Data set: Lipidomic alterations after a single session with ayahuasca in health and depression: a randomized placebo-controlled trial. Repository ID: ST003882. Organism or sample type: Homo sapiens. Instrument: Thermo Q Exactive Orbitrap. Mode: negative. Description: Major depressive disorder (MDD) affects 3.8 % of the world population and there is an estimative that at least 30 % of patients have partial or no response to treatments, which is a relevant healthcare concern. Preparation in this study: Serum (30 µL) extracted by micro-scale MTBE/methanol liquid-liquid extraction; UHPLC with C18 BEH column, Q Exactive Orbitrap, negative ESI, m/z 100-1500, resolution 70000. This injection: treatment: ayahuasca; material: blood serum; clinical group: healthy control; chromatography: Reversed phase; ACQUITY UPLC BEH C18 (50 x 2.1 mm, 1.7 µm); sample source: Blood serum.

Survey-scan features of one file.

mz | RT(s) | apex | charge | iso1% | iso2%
343.1757 | 524 | 1.2e5 | - | - | -
204.0266 | 524 | 1.1e5 | - | - | -
531.2851 | 525 | 5.3e5 | 1 | 43 | -
551.3436 | 525 | 2.2e5 | - | - | -
125.0972 | 525 | 1.9e5 | - | - | -
227.0924 | 525 | 1.3e5 | - | - | -
379.0547 | 525 | 1.3e5 | - | - | -
318.0371 | 526 | 4.2e5 | - | - | -
375.2937 | 526 | 4.2e5 | - | - | -
521.2777 | 526 | 3.5e5 | - | - | -
437.0256 | 526 | 2.6e5 | - | - | -
463.3285 | 526 | 2.3e5 | - | - | -
588.3071 | 526 | 2.0e5 | - | - | -
801.2633 | 526 | 2.0e5 | - | - | -
116.2039 | 526 | 1.8e5 | - | - | -
241.1447 | 526 | 1.6e5 | - | - | -
283.1917 | 526 | 1.5e5 | - | - | -
418.9140 | 526 | 1.4e5 | - | - | -
480.3254 | 526 | 4.7e5 | - | - | -
509.3594 | 526 | 4.6e5 | - | - | -
454.2921 | 526 | 3.8e5 | - | - | -
487.2899 | 526 | 2.7e5 | - | - | -
259.1553 | 526 | 2.3e5 | - | - | -
522.2387 | 526 | 1.9e5 | - | - | -
357.1921 | 526 | 1.8e5 | - | - | -
375.2032 | 526 | 1.6e5 | - | - | -
301.2025 | 526 | 1.0e5 | - | - | -
497.3160 | 527 | 2.8e5 | - | - | -
466.2654 | 527 | 2.4e5 | - | - | -
369.3015 | 527 | 2.0e5 | - | - | -
479.3058 | 527 | 2.0e5 | - | - | -
301.1658 | 527 | 1.9e5 | - | - | -
192.1395 | 527 | 1.6e5 | - | - | -
259.1189 | 527 | 1.4e5 | - | - | -
545.0150 | 527 | 1.2e5 | - | - | -
217.0131 | 528 | 3.7e5 | - | - | -
621.2621 | 528 | 2.0e5 | - | - | -
271.2282 | 528 | 1.9e5 | - | - | -
116.5793 | 528 | 1.8e5 | - | - | -
127.0401 | 528 | 1.7e5 | - | - | -
